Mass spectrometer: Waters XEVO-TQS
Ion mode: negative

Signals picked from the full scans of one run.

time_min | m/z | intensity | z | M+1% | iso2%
14.42 | 175.221 | 1.4e6 | - | - | -
14.42 | 165.106 | 8.3e5 | - | - | -
14.42 | 165.298 | 7.9e5 | - | - | -
14.42 | 336.932 | 7.6e5 | - | - | -
14.42 | 158.960 | 6.1e5 | - | - | -
14.47 | 116.833 | 3.0e6 | - | - | -
14.47 | 117.025 | 2.6e6 | - | - | -
14.47 | 116.640 | 2.1e6 | - | - | -
14.47 | 117.345 | 1.5e6 | - | - | -
14.47 | 140.713 | 1.3e6 | - | - | -
14.47 | 304.924 | 1.2e6 | - | - | -
14.47 | 174.901 | 1.2e6 | - | - | -
14.47 | 232.519 | 1.2e6 | - | - | -
14.47 | 201.150 | 9.9e5 | - | - | -
14.47 | 174.773 | 9.0e5 | - | - | -
14.47 | 200.701 | 7.6e5 | - | - | -
14.47 | 159.088 | 5.5e5 | - | - | -
14.47 | 208.832 | 4.5e5 | - | - | -
14.51 | 154.862 | 1.8e6 | - | - | -
14.51 | 154.926 | 1.2e6 | - | - | -
14.51 | 117.409 | 8.5e5 | - | - | -
14.51 | 208.768 | 8.2e5 | - | - | -
14.51 | 199.165 | 4.8e5 | - | - | -
14.51 | 155.823 | 4.5e5 | - | - | -
14.51 | 148.780 | 4.0e5 | - | - | -
14.55 | 166.834 | 1.6e6 | - | - | -
14.55 | 217.091 | 1.0e6 | - | - | -
14.55 | 168.883 | 6.0e5 | - | - | -
14.55 | 120.226 | 4.8e5 | - | - | -
14.60 | 232.711 | 1.8e6 | - | - | -
14.60 | 232.647 | 1.1e6 | - | - | -
14.60 | 267.089 | 7.6e5 | - | - | -
14.60 | 196.860 | 7.3e5 | - | - | -
14.60 | 232.903 | 5.8e5 | - | - | -
14.64 | 217.027 | 1.7e6 | - | - | -
14.64 | 221.060 | 1.3e6 | - | - | -
14.64 | 233.096 | 1.1e6 | - | - | -
14.64 | 166.514 | 9.0e5 | - | - | -
14.64 | 305.052 | 9.0e5 | - | - | -
14.64 | 106.205 | 7.0e5 | - | - | -
14.64 | 233.031 | 5.7e5 | - | - | -
14.64 | 208.512 | 5.0e5 | - | - | -
14.64 | 174.005 | 4.9e5 | - | - | -
14.69 | 118.945 | 8.8e5 | - | - | -
14.69 | 167.346 | 6.8e5 | - | - | -
14.73 | 172.788 | 3.4e6 | - | - | -
14.73 | 173.172 | 2.4e6 | - | - | -
14.73 | 156.911 | 1.4e6 | - | - | -
14.73 | 140.777 | 1.3e6 | - | - | -
14.73 | 169.011 | 8.9e5 | - | - | -
14.77 | 194.619 | 1.8e6 | - | - | -
14.77 | 194.748 | 1.5e6 | - | - | -
14.77 | 167.154 | 1.5e6 | - | - | -
14.77 | 167.282 | 1.4e6 | - | - | -
14.77 | 201.214 | 1.3e6 | - | - | -
14.77 | 154.734 | 1.3e6 | - | - | -
14.77 | 232.583 | 9.1e5 | - | - | -
14.77 | 270.739 | 5.2e5 | - | - | -
14.82 | 265.041 | 3.7e6 | - | - | -
14.82 | 155.118 | 2.0e6 | - | - | -
14.82 | 154.926 | 1.4e6 | - | - | -
14.82 | 118.753 | 1.3e6 | - | - | -
14.82 | 179.254 | 9.2e5 | - | - | -
14.82 | 173.364 | 7.8e5 | - | - | -
14.82 | 220.676 | 5.8e5 | - | - | -
14.86 | 255.246 | 4.1e6 | - | - | -
14.86 | 310.685 | 3.6e6 | - | - | -
14.86 | 254.862 | 3.4e6 | - | - | -
14.86 | 255.182 | 3.3e6 | - | - | -
14.86 | 255.118 | 3.3e6 | - | - | -
14.86 | 311.454 | 3.0e6 | - | - | -
14.86 | 166.706 | 1.5e6 | - | - | -
14.86 | 179.126 | 1.5e6 | - | - | -
14.86 | 179.190 | 1.0e6 | - | - | -
14.86 | 267.025 | 9.2e5 | - | - | -
14.86 | 266.833 | 8.9e5 | - | - | -
14.86 | 294.745 | 5.7e5 | - | - | -
14.91 | 282.902 | 4.1e6 | - | - | -
14.91 | 282.646 | 4.0e6 | - | - | -
14.91 | 167.090 | 1.4e6 | - | - | -
14.91 | 195.132 | 1.4e6 | - | - | -
14.91 | 179.062 | 1.3e6 | - | - | -
14.91 | 220.932 | 1.0e6 | - | - | -
14.91 | 353.384 | 9.0e5 | - | - | -
14.91 | 94.424 | 8.7e5 | - | - | -
14.91 | 225.029 | 7.3e5 | - | - | -
14.95 | 172.980 | 3.5e6 | - | - | -
14.95 | 194.940 | 2.4e6 | - | - | -
14.95 | 194.812 | 1.7e6 | - | - | -
14.95 | 155.182 | 1.7e6 | - | - | -
14.95 | 194.876 | 1.5e6 | - | - | -
14.95 | 196.860 | 1.5e6 | - | - | -
14.95 | 194.491 | 1.4e6 | - | - | -
14.95 | 195.004 | 1.2e6 | - | - | -
14.95 | 154.414 | 1.2e6 | - | - | -
14.95 | 154.478 | 1.1e6 | - | - | -
14.95 | 232.647 | 7.5e5 | - | - | -
14.99 | 173.108 | 3.3e6 | - | - | -
14.99 | 172.852 | 3.2e6 | - | - | -
14.99 | 172.660 | 3.1e6 | - | - | -
14.99 | 197.116 | 3.1e6 | - | - | -
14.99 | 172.916 | 2.9e6 | - | - | -
14.99 | 166.898 | 2.0e6 | - | - | -
14.99 | 196.732 | 2.0e6 | - | - | -
14.99 | 166.642 | 1.9e6 | - | - | -
14.99 | 154.670 | 1.6e6 | - | - | -
14.99 | 166.770 | 1.4e6 | - | - | -
14.99 | 196.604 | 1.4e6 | - | - | -
14.99 | 140.969 | 1.4e6 | - | - | -
14.99 | 232.775 | 1.4e6 | - | - | -
14.99 | 178.934 | 1.3e6 | - | - | -
14.99 | 140.905 | 1.2e6 | - | - | -
14.99 | 194.555 | 1.1e6 | - | - | -
14.99 | 178.614 | 7.5e5 | - | - | -
15.04 | 172.596 | 3.0e6 | - | - | -
15.04 | 154.990 | 2.4e6 | - | - | -
15.04 | 166.962 | 1.9e6 | - | - | -
15.04 | 173.236 | 1.8e6 | - | - | -
15.04 | 119.329 | 1.1e6 | - | - | -
15.04 | 195.068 | 1.1e6 | - | - | -
15.04 | 232.391 | 7.2e5 | - | - | -
15.04 | 173.813 | 6.3e5 | - | - | -
15.08 | 154.606 | 2.6e6 | - | - | -
15.08 | 155.054 | 2.3e6 | - | - | -
15.08 | 197.180 | 1.6e6 | - | - | -
15.08 | 196.540 | 1.4e6 | - | - | -
15.08 | 160.688 | 1.0e6 | - | - | -
15.13 | 173.044 | 3.0e6 | - | - | -
15.13 | 154.862 | 1.9e6 | - | - | -
15.13 | 173.300 | 1.7e6 | - | - | -
15.13 | 197.052 | 1.6e6 | - | - | -
15.13 | 155.246 | 1.6e6 | - | - | -
15.13 | 140.649 | 1.3e6 | - | - | -
15.13 | 178.678 | 9.3e5 | - | - | -
15.13 | 116.384 | 8.6e5 | - | - | -
15.13 | 196.412 | 7.1e5 | - | - | -
15.17 | 422.136 | 1.8e6 | - | - | -
15.17 | 172.468 | 1.8e6 | - | - | -
15.17 | 196.668 | 1.3e6 | - | - | -
15.17 | 154.542 | 1.1e6 | - | - | -
15.17 | 174.837 | 7.2e5 | - | - | -
15.21 | 172.724 | 3.6e6 | - | - | -
15.21 | 450.302 | 2.3e6 | - | - | -
15.21 | 450.558 | 2.2e6 | - | - | -
15.21 | 196.796 | 2.2e6 | - | - | -
15.21 | 266.897 | 1.2e6 | - | - | -
15.26 | 94.616 | 2.6e6 | - | - | -
15.26 | 116.512 | 1.9e6 | - | - | -
15.26 | 118.881 | 1.8e6 | - | - | -
15.26 | 116.448 | 1.8e6 | - | - | -
15.26 | 141.289 | 1.1e6 | - | - | -
15.30 | 140.841 | 1.2e6 | - | - | -
15.30 | 198.205 | 1.2e6 | - | - | -
15.30 | 141.097 | 1.1e6 | - | - | -
15.30 | 168.947 | 5.4e5 | - | - | -
15.34 | 95.256 | 2.4e6 | - | - | -
15.34 | 124.067 | 6.4e5 | - | - | -
15.34 | 451.070 | 6.3e5 | - | - | -
15.43 | 94.680 | 2.9e6 | - | - | -
15.43 | 197.244 | 1.5e6 | - | - | -
15.43 | 77.201 | 7.4e5 | - | - | -
15.48 | 95.000 | 4.1e6 | - | - | -
15.48 | 449.789 | 1.5e6 | - | - | -
15.52 | 141.225 | 1.4e6 | - | - | -
15.52 | 324.769 | 6.3e5 | - | - | -
15.56 | 169.267 | 8.2e5 | - | - | -
15.56 | 125.988 | 7.2e5 | - | - | -
15.61 | 117.025 | 2.7e6 | - | - | -
15.61 | 124.003 | 9.2e5 | - | - | -
15.61 | 166.578 | 8.8e5 | - | - | -
15.61 | 267.282 | 6.5e5 | - | - | -
15.61 | 141.161 | 6.0e5 | - | - | -
15.65 | 282.646 | 9.2e5 | - | - | -
15.65 | 60.235 | 7.7e5 | - | - | -
15.70 | 266.705 | 1.2e6 | - | - | -
15.70 | 123.811 | 7.1e5 | - | - | -
15.70 | 114.336 | 5.1e5 | - | - | -
15.74 | 160.752 | 8.5e5 | - | - | -
15.74 | 248.716 | 7.3e5 | - | - | -
15.78 | 118.753 | 1.7e6 | - | - | -
15.78 | 141.097 | 1.1e6 | - | - | -
15.78 | 77.009 | 9.3e5 | - | - | -
15.78 | 96.665 | 6.7e5 | - | - | -
15.78 | 160.432 | 5.4e5 | - | - | -
15.83 | 221.252 | 8.6e5 | - | - | -
15.83 | 249.356 | 8.5e5 | - | - | -
15.87 | 114.592 | 3.4e6 | - | - | -
15.92 | 116.769 | 2.7e6 | - | - | -
15.92 | 143.146 | 2.6e6 | - | - | -
15.92 | 204.030 | 6.1e5 | - | - | -
15.96 | 267.089 | 1.1e6 | - | - | -
15.96 | 248.844 | 1.0e6 | - | - | -
16.00 | 117.281 | 1.6e6 | - | - | -
16.00 | 158.575 | 1.4e6 | - | - | -
16.00 | 125.732 | 1.2e6 | - | - | -
16.00 | 249.164 | 1.1e6 | - | - | -
16.00 | 266.513 | 5.4e5 | - | - | -
16.05 | 146.859 | 1.3e6 | - | - | -
16.09 | 123.747 | 1.6e6 | - | - | -
16.09 | 115.296 | 1.3e6 | - | - | -
16.09 | 240.906 | 1.2e6 | - | - | -
16.09 | 205.567 | 1.2e6 | - | - | -
16.09 | 146.795 | 9.3e5 | - | - | -
16.14 | 125.860 | 8.1e5 | - | - | -
16.18 | 213.121 | 1.3e6 | - | - | -
16.22 | 146.731 | 1.8e6 | - | - | -
16.22 | 146.923 | 1.7e6 | - | - | -
16.35 | 119.329 | 4.0e6 | - | - | -
16.44 | 338.533 | 4.1e6 | - | - | -
16.44 | 265.297 | 3.4e6 | - | - | -
16.44 | 94.424 | 3.3e6 | - | - | -
16.44 | 196.412 | 2.8e6 | - | - | -
16.44 | 169.139 | 2.7e6 | - | - | -
16.44 | 296.986 | 2.4e6 | - | - | -
16.49 | 235.208 | 4.0e6 | - | - | -
16.49 | 154.414 | 3.8e6 | - | - | -
16.49 | 292.377 | 3.6e6 | - | - | -
16.49 | 118.497 | 3.4e6 | - | - | -
16.49 | 234.888 | 3.4e6 | - | - | -
16.49 | 137.832 | 3.2e6 | - | - | -
16.49 | 175.029 | 3.2e6 | - | - | -
16.49 | 221.124 | 2.9e6 | - | - | -
16.49 | 254.414 | 2.8e6 | - | - | -
16.53 | 314.654 | 4.3e6 | - | - | -
16.53 | 254.478 | 4.0e6 | - | - | -
16.53 | 315.103 | 3.9e6 | - | - | -
16.53 | 233.672 | 3.6e6 | - | - | -
16.53 | 257.743 | 3.5e6 | - | - | -
16.53 | 175.093 | 3.5e6 | - | - | -
16.53 | 295.065 | 3.4e6 | - | - | -
16.53 | 255.886 | 3.0e6 | - | - | -
16.53 | 276.564 | 3.0e6 | - | - | -
16.53 | 172.340 | 3.0e6 | - | - | -
16.53 | 275.284 | 2.5e6 | - | - | -
16.57 | 296.666 | 3.8e6 | - | - | -
16.57 | 278.741 | 3.7e6 | - | - | -
16.57 | 234.632 | 3.7e6 | - | - | -
16.57 | 174.965 | 3.4e6 | - | - | -
16.57 | 326.177 | 3.0e6 | - | - | -
16.57 | 353.064 | 2.8e6 | - | - | -
16.57 | 295.129 | 2.8e6 | - | - | -
16.57 | 168.691 | 2.5e6 | - | - | -
16.62 | 315.231 | 4.1e6 | - | - | -
16.62 | 221.188 | 3.9e6 | - | - | -
16.62 | 258.959 | 3.8e6 | - | - | -
16.62 | 336.676 | 3.8e6 | - | - | -
16.62 | 233.864 | 3.5e6 | - | - | -
16.62 | 269.074 | 3.4e6 | - | - | -
16.62 | 233.800 | 3.4e6 | - | - | -
16.62 | 258.703 | 3.2e6 | - | - | -
16.62 | 284.310 | 3.1e6 | - | - | -
16.62 | 258.767 | 2.7e6 | - | - | -
16.62 | 274.580 | 2.4e6 | - | - | -
16.66 | 138.088 | 3.5e6 | - | - | -
16.66 | 257.679 | 3.1e6 | - | - | -
16.66 | 336.740 | 3.1e6 | - | - | -
16.66 | 233.416 | 2.6e6 | - | - | -
16.71 | 314.526 | 4.2e6 | - | - | -
16.71 | 233.352 | 4.1e6 | - | - | -
16.71 | 315.167 | 4.0e6 | - | - | -
16.71 | 314.398 | 3.9e6 | - | - | -
16.71 | 339.685 | 3.4e6 | - | - | -
16.71 | 294.745 | 3.3e6 | - | - | -
16.71 | 220.868 | 3.0e6 | - | - | -
16.71 | 234.568 | 2.9e6 | - | - | -
16.71 | 234.184 | 2.9e6 | - | - | -
16.75 | 216.642 | 4.0e6 | - | - | -
16.75 | 138.152 | 3.8e6 | - | - | -
16.75 | 156.591 | 3.2e6 | - | - | -
16.75 | 199.421 | 2.9e6 | - | - | -
16.79 | 216.707 | 4.3e6 | - | - | -
16.79 | 283.734 | 3.6e6 | - | - | -
16.79 | 314.334 | 3.0e6 | - | - | -
16.84 | 276.692 | 3.8e6 | - | - | -
16.84 | 117.217 | 3.3e6 | - | - | -
16.84 | 336.612 | 3.1e6 | - | - | -
16.84 | 116.512 | 3.1e6 | - | - | -
16.84 | 309.085 | 3.1e6 | - | - | -
16.88 | 336.996 | 4.0e6 | - | - | -
16.88 | 168.883 | 3.8e6 | - | - | -
16.88 | 310.493 | 3.5e6 | - | - | -
16.88 | 337.124 | 3.3e6 | - | - | -
16.88 | 116.576 | 3.2e6 | - | - | -
16.88 | 396.978 | 2.6e6 | - | - | -
16.93 | 277.268 | 4.1e6 | - | - | -
16.93 | 115.232 | 3.8e6 | - | - | -
16.93 | 141.225 | 3.6e6 | - | - | -
16.93 | 297.370 | 3.5e6 | - | - | -
16.93 | 397.042 | 3.4e6 | - | - | -
16.97 | 276.948 | 3.8e6 | - | - | -
16.97 | 217.219 | 3.7e6 | - | - | -
16.97 | 234.504 | 2.9e6 | - | - | -
16.97 | 326.369 | 2.4e6 | - | - | -
17.01 | 241.994 | 3.2e6 | - | - | -
17.01 | 140.585 | 3.2e6 | - | - | -
17.01 | 274.516 | 3.1e6 | - | - | -
17.06 | 295.001 | 3.6e6 | - | - | -
17.06 | 281.365 | 3.2e6 | - | - | -
17.10 | 140.713 | 4.2e6 | - | - | -
17.10 | 170.612 | 3.9e6 | - | - | -
17.10 | 233.928 | 3.7e6 | - | - | -
17.10 | 352.936 | 3.4e6 | - | - | -
17.10 | 135.399 | 3.0e6 | - | - | -
17.15 | 232.327 | 4.3e6 | - | - | -
17.15 | 326.241 | 4.2e6 | - | - | -
17.15 | 311.582 | 4.0e6 | - | - | -
17.15 | 253.069 | 3.8e6 | - | - | -
17.15 | 227.462 | 3.2e6 | - | - | -
17.15 | 295.257 | 3.0e6 | - | - | -
17.15 | 284.438 | 2.8e6 | - | - | -
17.15 | 309.277 | 2.8e6 | - | - | -
17.19 | 281.301 | 4.1e6 | - | - | -
17.19 | 234.824 | 3.8e6 | - | - | -
17.19 | 326.305 | 3.1e6 | - | - | -
17.19 | 340.069 | 2.6e6 | - | - | -
17.19 | 279.061 | 2.6e6 | - | - | -
17.23 | 198.653 | 3.2e6 | - | - | -
17.28 | 199.357 | 3.8e6 | - | - | -
17.28 | 114.528 | 3.5e6 | - | - | -
17.28 | 396.914 | 2.9e6 | - | - | -
17.32 | 178.486 | 4.1e6 | - | - | -
17.32 | 297.434 | 3.5e6 | - | - | -
17.36 | 336.932 | 4.2e6 | - | - | -
17.36 | 185.336 | 3.8e6 | - | - | -
17.36 | 253.197 | 3.5e6 | - | - | -
17.36 | 169.139 | 3.5e6 | - | - | -
17.36 | 336.676 | 3.3e6 | - | - | -
17.36 | 234.696 | 2.8e6 | - | - | -
17.36 | 396.978 | 2.5e6 | - | - | -
17.41 | 242.058 | 4.2e6 | - | - | -
17.41 | 141.097 | 4.1e6 | - | - | -
17.41 | 325.665 | 3.6e6 | - | - | -
17.41 | 297.498 | 3.5e6 | - | - | -
17.41 | 150.765 | 3.3e6 | - | - | -
17.41 | 337.316 | 2.7e6 | - | - | -
17.45 | 296.666 | 4.0e6 | - | - | -
17.45 | 255.822 | 3.7e6 | - | - | -
17.45 | 138.088 | 3.4e6 | - | - | -
17.45 | 276.564 | 3.0e6 | - | - | -
17.45 | 224.901 | 2.7e6 | - | - | -
17.50 | 269.330 | 4.2e6 | - | - | -
17.50 | 268.818 | 3.7e6 | - | - | -
17.50 | 294.809 | 3.3e6 | - | - | -
17.54 | 284.182 | 4.1e6 | - | - | -
17.54 | 220.996 | 4.0e6 | - | - | -
17.54 | 283.798 | 4.0e6 | - | - | -
17.54 | 326.498 | 3.9e6 | - | - | -
17.54 | 241.994 | 3.6e6 | - | - | -
17.54 | 336.804 | 3.3e6 | - | - | -
17.54 | 281.430 | 2.8e6 | - | - | -
17.58 | 150.829 | 4.3e6 | - | - | -
17.58 | 256.206 | 4.1e6 | - | - | -
17.58 | 76.561 | 3.7e6 | - | - | -
17.58 | 268.754 | 3.7e6 | - | - | -
17.58 | 213.313 | 3.2e6 | - | - | -
17.58 | 143.402 | 2.9e6 | - | - | -
17.63 | 220.932 | 3.8e6 | - | - | -
17.63 | 309.661 | 3.0e6 | - | - | -
17.67 | 255.886 | 4.0e6 | - | - | -
17.67 | 280.789 | 3.9e6 | - | - | -
17.67 | 217.027 | 3.7e6 | - | - | -
17.67 | 252.941 | 3.5e6 | - | - | -
17.67 | 242.186 | 3.5e6 | - | - | -
17.72 | 216.771 | 4.2e6 | - | - | -
17.72 | 314.654 | 4.0e6 | - | - | -
17.72 | 256.270 | 3.9e6 | - | - | -
17.72 | 141.289 | 3.7e6 | - | - | -
17.72 | 240.650 | 3.5e6 | - | - | -
17.72 | 242.250 | 3.1e6 | - | - | -
17.72 | 325.985 | 2.8e6 | - | - | -
17.76 | 284.438 | 4.0e6 | - | - | -
17.76 | 253.069 | 3.7e6 | - | - | -
17.76 | 295.001 | 3.4e6 | - | - | -
17.76 | 312.030 | 3.0e6 | - | - | -
17.80 | 238.985 | 4.1e6 | - | - | -
17.80 | 241.482 | 3.7e6 | - | - | -
17.80 | 179.447 | 3.5e6 | - | - | -
17.85 | 324.513 | 3.6e6 | - | - | -
17.85 | 118.561 | 3.0e6 | - | - | -
17.85 | 253.005 | 3.0e6 | - | - | -
17.89 | 114.528 | 4.1e6 | - | - | -
17.89 | 95.256 | 4.1e6 | - | - | -
17.89 | 326.113 | 3.5e6 | - | - | -
17.89 | 309.789 | 3.3e6 | - | - | -
17.89 | 150.637 | 2.8e6 | - | - | -
17.89 | 325.921 | 2.7e6 | - | - | -
17.94 | 225.029 | 3.7e6 | - | - | -
17.94 | 311.774 | 3.5e6 | - | - | -
17.94 | 212.865 | 3.5e6 | - | - | -
17.94 | 268.690 | 3.4e6 | - | - | -
17.98 | 173.300 | 3.6e6 | - | - | -
18.02 | 118.689 | 3.7e6 | - | - | -
18.02 | 325.793 | 3.6e6 | - | - | -
18.02 | 76.753 | 3.6e6 | - | - | -
18.07 | 185.336 | 3.7e6 | - | - | -
18.07 | 226.694 | 3.0e6 | - | - | -
18.11 | 171.444 | 4.1e6 | - | - | -
18.11 | 281.237 | 4.0e6 | - | - | -
18.11 | 337.252 | 3.1e6 | - | - | -
18.16 | 156.591 | 4.1e6 | - | - | -
